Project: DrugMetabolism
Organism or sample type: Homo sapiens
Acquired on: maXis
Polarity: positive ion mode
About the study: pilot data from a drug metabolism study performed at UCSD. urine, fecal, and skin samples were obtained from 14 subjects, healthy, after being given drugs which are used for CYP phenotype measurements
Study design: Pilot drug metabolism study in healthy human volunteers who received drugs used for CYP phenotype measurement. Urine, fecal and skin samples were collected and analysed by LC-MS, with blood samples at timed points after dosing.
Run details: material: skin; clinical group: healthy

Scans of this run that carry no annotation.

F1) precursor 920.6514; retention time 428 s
117.0879 (644), 159.1362 (931), 175.1295 (745), 186.1226 (648), 244.1642 (846), 273.1864 (999), 389.2544 (640), 679.4618 (874), 737.4969 (778), 917.6840 (910)

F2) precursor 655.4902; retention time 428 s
117.0870 (83), 159.1233 (67), 193.0155 (66), 337.1043 (255), 338.1084 (339), 339.1142 (56), 653.4510 (110), 653.7761 (127), 653.9570 (80), 655.4888 (999)

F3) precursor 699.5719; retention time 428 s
81.0245 (19), 87.0760 (13), 117.0865 (24), 159.1359 (41), 175.1286 (31), 204.1547 (13), 207.1452 (17), 217.1764 (37), 233.1718 (33), 699.5739 (999)

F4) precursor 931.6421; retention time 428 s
117.0881 (73), 159.1370 (141), 217.1778 (57), 927.2740 (81), 927.6088 (104), 927.9462 (75), 928.2744 (49), 929.1658 (96), 929.6667 (99), 931.6420 (999)

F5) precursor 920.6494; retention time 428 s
101.0925 (535), 117.0877 (462), 159.1364 (619), 175.1309 (650), 186.1235 (467), 217.1783 (529), 233.1737 (549), 447.2980 (999), 737.5073 (574), 917.6960 (433)

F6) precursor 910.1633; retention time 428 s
87.0395 (349), 117.0868 (802), 137.1046 (517), 157.1190 (380), 159.1334 (314), 166.1261 (504), 175.1311 (999), 233.1742 (517), 262.1928 (441), 291.2164 (701)

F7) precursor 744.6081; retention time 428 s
83.0822 (49), 99.0744 (55), 101.0916 (111), 117.0877 (88), 159.1352 (213), 175.1326 (91), 207.1432 (49), 217.1800 (152), 233.1744 (78), 744.6046 (999)

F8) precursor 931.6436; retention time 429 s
101.0923 (54), 159.1361 (77), 236.1648 (49), 927.2703 (62), 927.6082 (113), 927.9421 (72), 928.2692 (56), 929.1730 (115), 929.6659 (90), 931.6450 (999)

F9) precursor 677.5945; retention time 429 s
117.0887 (57), 133.0829 (160), 159.1349 (101), 175.1322 (72), 217.1783 (83), 253.1672 (66), 337.1044 (404), 338.1107 (65), 365.1365 (999), 366.1377 (188)

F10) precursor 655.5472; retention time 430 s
81.0266 (34), 117.0862 (79), 159.1339 (57), 175.1335 (61), 217.1829 (36), 265.1950 (42), 337.1057 (240), 338.1084 (64), 653.7755 (82), 655.5499 (999)

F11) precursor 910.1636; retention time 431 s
99.0759 (446), 101.0909 (379), 117.0877 (665), 159.1350 (755), 175.1330 (879), 204.1550 (334), 207.1478 (390), 233.1734 (999), 262.1953 (636), 291.2161 (632)

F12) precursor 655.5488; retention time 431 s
175.1336 (27), 217.1751 (38), 254.1165 (30), 337.1059 (112), 338.1095 (165), 339.1158 (64), 339.2451 (36), 653.4423 (64), 653.7708 (59), 655.5479 (999)

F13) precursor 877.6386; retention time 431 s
115.0693 (49), 117.0877 (108), 159.1355 (114), 175.1332 (70), 207.1475 (98), 217.1786 (194), 873.6581 (96), 874.6750 (85), 875.6802 (520), 877.6387 (999)

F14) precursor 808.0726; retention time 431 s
101.0928 (148), 103.0715 (142), 117.0896 (308), 159.1382 (403), 175.1303 (142), 207.1435 (193), 217.1799 (253), 805.5840 (179), 806.5648 (144), 808.0635 (999)

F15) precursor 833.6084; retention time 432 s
217.1740 (41), 829.5721 (174), 829.6418 (139), 829.7684 (44), 830.0739 (371), 830.5811 (175), 830.6459 (92), 831.0720 (55), 831.6508 (497), 833.6111 (999)

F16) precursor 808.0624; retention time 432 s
117.0872 (107), 133.0794 (82), 159.1372 (113), 175.1263 (99), 217.1765 (153), 415.2517 (122), 805.0872 (80), 805.5923 (102), 806.0004 (74), 808.0641 (999)

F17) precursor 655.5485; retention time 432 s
117.0874 (46), 133.0851 (34), 159.1315 (66), 266.1502 (36), 291.2181 (33), 337.1074 (122), 338.1058 (151), 653.1389 (28), 653.9565 (27), 655.5501 (999)

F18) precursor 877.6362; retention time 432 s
101.0914 (181), 117.0867 (251), 159.1376 (197), 175.1340 (285), 207.1442 (445), 217.1776 (301), 873.6590 (156), 874.6770 (103), 875.6755 (900), 877.6351 (999)

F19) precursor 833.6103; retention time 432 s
233.1727 (82), 829.5648 (136), 829.6371 (146), 829.7766 (66), 830.0765 (280), 830.5798 (208), 830.6465 (120), 831.0698 (88), 831.6464 (498), 833.6086 (999)

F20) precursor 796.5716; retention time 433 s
101.0942 (159), 117.0861 (227), 157.1201 (147), 159.1351 (999), 175.1281 (156), 178.1274 (144), 207.1459 (703), 217.1791 (525), 236.1700 (568), 294.7079 (151)

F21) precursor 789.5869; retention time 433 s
81.0261 (52), 101.0916 (53), 117.0876 (120), 159.1333 (100), 175.1290 (67), 217.1787 (79), 785.6130 (63), 786.6287 (57), 787.6274 (510), 789.5854 (999)

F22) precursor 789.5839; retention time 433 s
101.0926 (77), 117.0858 (73), 159.1355 (156), 175.1311 (73), 217.1789 (63), 233.1749 (72), 785.6129 (35), 786.6151 (45), 787.6285 (316), 789.5851 (999)

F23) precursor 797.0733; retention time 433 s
101.0884 (183), 117.0874 (172), 159.1355 (876), 175.1333 (213), 207.1446 (317), 217.1803 (999), 233.1668 (262), 236.1681 (233), 262.7063 (213), 265.1912 (394)

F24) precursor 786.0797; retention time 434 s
101.0920 (442), 117.0869 (446), 133.0801 (139), 159.1354 (999), 175.1313 (646), 217.1770 (309), 218.1823 (147), 233.1752 (376), 327.1966 (141), 397.3840 (388)

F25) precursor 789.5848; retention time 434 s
101.0922 (90), 117.0861 (160), 159.1367 (220), 175.1322 (119), 217.1792 (86), 233.1714 (96), 785.6172 (87), 786.6161 (47), 787.6278 (410), 789.5879 (999)

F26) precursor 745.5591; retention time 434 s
101.0935 (24), 117.0842 (52), 159.1355 (58), 175.1308 (32), 177.1077 (27), 207.1468 (24), 233.1656 (20), 743.4831 (22), 743.6011 (416), 745.5593 (999)

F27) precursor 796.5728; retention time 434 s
81.0263 (359), 101.0914 (341), 117.0895 (227), 159.1360 (999), 175.1307 (222), 178.1237 (234), 207.1475 (562), 217.1792 (608), 236.1688 (483), 265.1883 (367)

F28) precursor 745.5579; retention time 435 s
101.0926 (15), 108.0815 (26), 117.0866 (17), 159.1378 (40), 175.1304 (19), 207.1450 (22), 217.1794 (19), 233.1746 (35), 743.5995 (259), 745.5594 (999)

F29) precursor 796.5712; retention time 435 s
101.0916 (399), 159.1340 (999), 175.1315 (335), 178.1242 (335), 207.1469 (953), 217.1787 (844), 233.1746 (304), 236.1674 (610), 265.1860 (317), 294.2103 (471)

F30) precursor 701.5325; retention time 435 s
99.0765 (37), 115.0716 (33), 117.0882 (43), 159.1398 (39), 175.1310 (122), 195.8025 (31), 365.1284 (46), 699.5716 (563), 699.6551 (28), 701.5353 (999)

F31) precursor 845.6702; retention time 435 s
117.0867 (60), 159.1379 (175), 175.1319 (75), 178.1273 (40), 207.1463 (61), 217.1744 (107), 236.1667 (82), 294.7085 (44), 843.5419 (49), 845.6710 (999)

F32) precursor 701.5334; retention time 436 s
81.0257 (36), 101.0919 (42), 115.0724 (42), 117.0877 (105), 159.1352 (50), 166.1254 (41), 175.1310 (89), 233.1736 (51), 699.5778 (312), 701.5334 (999)

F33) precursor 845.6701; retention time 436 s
81.0268 (26), 101.0942 (37), 117.0878 (66), 159.1352 (87), 175.1304 (33), 207.1421 (30), 217.1782 (91), 233.1711 (29), 825.0266 (39), 845.6677 (999)

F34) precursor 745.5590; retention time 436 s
99.0769 (28), 115.0738 (37), 124.0808 (32), 157.1223 (27), 159.1371 (73), 217.1785 (52), 398.4039 (27), 742.5919 (35), 743.5959 (368), 745.5585 (999)

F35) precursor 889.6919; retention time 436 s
117.0877 (30), 159.1356 (98), 217.1802 (76), 236.1748 (66), 265.1859 (28), 294.2098 (26), 294.7087 (29), 844.0820 (25), 887.6010 (23), 889.6946 (999)

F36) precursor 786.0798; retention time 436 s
87.0755 (202), 101.0922 (326), 115.0711 (243), 117.0875 (878), 159.1347 (999), 175.1316 (486), 217.1779 (531), 233.1739 (382), 291.2164 (212), 349.2579 (190)

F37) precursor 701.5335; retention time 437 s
101.0916 (29), 108.0810 (41), 117.0880 (130), 137.1046 (29), 159.1353 (57), 175.1320 (95), 233.1685 (40), 291.2223 (23), 699.5798 (238), 701.5336 (999)

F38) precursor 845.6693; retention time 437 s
101.0899 (25), 117.0887 (30), 159.1357 (87), 207.1468 (30), 217.1776 (44), 265.1849 (38), 842.8792 (43), 843.2201 (32), 843.5372 (27), 845.6683 (999)

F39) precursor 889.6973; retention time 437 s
159.1351 (78), 175.1296 (34), 217.1832 (79), 233.1855 (24), 265.1886 (35), 484.3367 (26), 807.5653 (25), 885.7566 (26), 887.8882 (22), 889.6937 (999)

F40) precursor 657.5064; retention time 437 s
89.0552 (35), 117.0864 (79), 159.1362 (34), 177.1057 (28), 217.1823 (53), 261.1323 (29), 309.2936 (42), 655.3790 (31), 655.5509 (443), 657.5056 (999)

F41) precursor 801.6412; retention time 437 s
81.0243 (48), 101.0900 (66), 117.0857 (99), 159.1346 (167), 175.1301 (62), 207.1452 (88), 217.1781 (107), 265.1917 (81), 800.0094 (84), 801.6425 (999)

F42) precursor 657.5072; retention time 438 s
89.0546 (17), 117.0890 (19), 159.1385 (18), 178.1182 (18), 217.1788 (25), 236.1672 (19), 631.3472 (16), 655.5507 (155), 655.9388 (19), 657.5082 (999)

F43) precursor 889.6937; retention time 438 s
117.0847 (15), 133.0841 (19), 159.1420 (19), 217.1802 (15), 218.1790 (16), 885.7280 (14), 886.7524 (17), 887.5897 (29), 887.6671 (23), 889.6935 (999)

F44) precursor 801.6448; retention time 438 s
101.0912 (101), 117.0871 (74), 159.1375 (84), 175.1268 (40), 207.1467 (58), 217.1809 (75), 233.1741 (49), 236.1770 (36), 800.0150 (47), 801.6420 (999)

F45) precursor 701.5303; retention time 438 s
99.0772 (67), 117.0842 (152), 137.1036 (102), 159.1337 (107), 175.1306 (183), 233.1773 (118), 309.2332 (68), 365.1375 (79), 699.5801 (235), 701.5351 (999)

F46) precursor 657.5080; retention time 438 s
118.0875 (16), 133.0840 (28), 137.0560 (20), 159.1349 (31), 175.1316 (21), 217.1819 (30), 283.2723 (16), 654.5460 (17), 655.5476 (189), 657.5057 (999)

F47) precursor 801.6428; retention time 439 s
101.0918 (55), 117.0870 (55), 159.1349 (110), 178.1270 (37), 207.1464 (35), 217.1788 (116), 218.1775 (36), 236.1704 (49), 800.0153 (60), 801.6417 (999)

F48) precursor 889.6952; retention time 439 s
159.1372 (32), 217.1731 (16), 225.0423 (15), 236.1730 (19), 239.0964 (21), 352.7611 (14), 359.0231 (14), 886.7696 (17), 887.6738 (18), 889.6945 (999)

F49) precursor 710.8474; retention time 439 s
101.0910 (147), 108.0798 (156), 137.1042 (187), 157.1201 (138), 166.1253 (154), 233.1712 (205), 236.1690 (192), 291.2224 (196), 365.1362 (999), 366.1440 (433)

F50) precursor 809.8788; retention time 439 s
117.0865 (59), 159.1345 (171), 175.1297 (88), 207.1465 (109), 217.1802 (74), 806.5764 (72), 807.5637 (999), 807.8916 (63), 808.0633 (855), 809.8707 (257)

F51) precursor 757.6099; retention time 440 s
117.0850 (35), 159.1331 (39), 175.1304 (33), 207.1454 (29), 217.0950 (20), 217.1780 (26), 233.1774 (28), 755.6235 (25), 755.9870 (25), 757.6157 (999)

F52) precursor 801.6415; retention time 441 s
101.0924 (23), 159.1344 (39), 177.1134 (14), 207.1466 (20), 217.1801 (33), 236.1673 (26), 798.6956 (13), 799.5204 (19), 800.0126 (21), 801.6437 (999)

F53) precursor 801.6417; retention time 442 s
101.0926 (13), 117.0869 (14), 159.1341 (42), 175.1315 (14), 207.1456 (36), 233.1695 (18), 236.1691 (19), 797.6971 (12), 800.0129 (27), 801.6426 (999)

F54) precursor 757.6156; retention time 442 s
115.0742 (14), 159.1392 (33), 175.1347 (23), 207.1431 (33), 219.1631 (16), 262.1814 (20), 265.1837 (16), 490.3303 (13), 755.9811 (18), 757.6183 (999)

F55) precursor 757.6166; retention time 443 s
99.0770 (11), 101.0926 (24), 117.0877 (19), 159.1365 (41), 175.1296 (44), 207.1466 (35), 217.1778 (25), 236.1651 (15), 291.2169 (11), 757.6173 (999)

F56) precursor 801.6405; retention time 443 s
85.0594 (10), 101.0925 (26), 159.1334 (26), 178.1249 (15), 217.1733 (12), 236.1654 (28), 265.1859 (17), 799.6267 (12), 800.0063 (43), 801.6417 (999)

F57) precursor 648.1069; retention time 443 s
159.1321 (65), 175.1317 (47), 191.0058 (44), 233.1739 (78), 261.8446 (47), 337.1059 (999), 338.1084 (136), 644.6030 (50), 646.4230 (39), 648.1068 (426)

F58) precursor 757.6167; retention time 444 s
101.0906 (22), 117.0873 (32), 133.0799 (16), 159.1360 (22), 178.1336 (16), 207.1456 (25), 217.1779 (44), 236.1629 (20), 265.1903 (17), 757.6193 (999)

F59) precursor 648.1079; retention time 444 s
99.0776 (54), 117.0872 (57), 159.1357 (48), 175.1338 (35), 337.1051 (999), 338.1057 (150), 621.4140 (34), 644.8029 (96), 646.1658 (42), 648.1088 (487)

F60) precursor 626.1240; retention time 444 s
108.0816 (55), 117.0871 (103), 175.1315 (45), 541.0046 (72), 622.0263 (168), 623.0312 (999), 624.0362 (229)

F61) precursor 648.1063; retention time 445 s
87.0405 (44), 117.0885 (74), 175.1317 (66), 193.7664 (50), 233.1693 (48), 337.1058 (999), 338.1071 (131), 447.3029 (53), 645.0067 (47), 648.1086 (606)

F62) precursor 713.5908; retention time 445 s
81.0234 (77), 99.0768 (94), 101.0928 (119), 117.0877 (274), 159.1340 (130), 175.1329 (109), 186.1236 (72), 215.1468 (53), 233.1705 (101), 713.5931 (999)

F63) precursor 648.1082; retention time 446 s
137.1038 (40), 302.2045 (32), 305.8715 (50), 337.1055 (999), 338.1053 (138), 365.1560 (30), 603.4119 (31), 645.0081 (44), 648.1063 (523)

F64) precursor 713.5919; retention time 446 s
101.0925 (86), 108.0835 (46), 117.0896 (102), 157.1215 (52), 159.1351 (69), 207.1497 (43), 233.1742 (76), 236.1691 (41), 262.1819 (44), 713.5897 (999)

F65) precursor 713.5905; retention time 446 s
87.0404 (73), 99.0749 (41), 117.0876 (113), 159.1351 (92), 166.1248 (38), 175.1325 (94), 195.8063 (36), 217.1788 (37), 294.2078 (55), 713.5893 (999)

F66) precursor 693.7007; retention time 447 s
117.0882 (225), 159.1329 (143), 177.1138 (119), 196.1511 (151), 207.0178 (147), 207.1457 (199), 217.1767 (128), 690.4496 (104), 691.5947 (115), 693.7025 (999)

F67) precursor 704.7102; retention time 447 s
99.0753 (147), 115.0700 (120), 117.0865 (382), 159.1331 (153), 175.1349 (260), 236.1736 (112), 365.1372 (707), 701.0336 (120), 701.2335 (115), 704.7047 (999)

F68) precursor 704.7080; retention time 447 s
81.0254 (131), 101.0903 (135), 117.0819 (213), 159.1367 (181), 175.1277 (200), 365.1330 (474), 366.1395 (131), 668.4220 (133), 700.8353 (162), 704.7053 (999)

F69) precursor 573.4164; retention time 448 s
89.0536 (95), 107.9630 (47), 219.1557 (67), 236.1580 (77), 252.0398 (48), 275.0121 (47), 337.1051 (106), 477.7285 (51), 525.7059 (47), 573.4161 (999)

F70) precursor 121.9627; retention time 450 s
94.0603 (16), 121.9629 (999)

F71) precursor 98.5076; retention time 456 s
78.9914 (69), 86.0002 (102), 86.9984 (731), 87.9969 (47), 90.9437 (40), 96.0049 (999), 97.0067 (121)

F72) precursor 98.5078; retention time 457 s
83.9987 (82), 86.9988 (999), 90.9428 (143), 95.0046 (109), 96.0055 (428), 97.0043 (75)
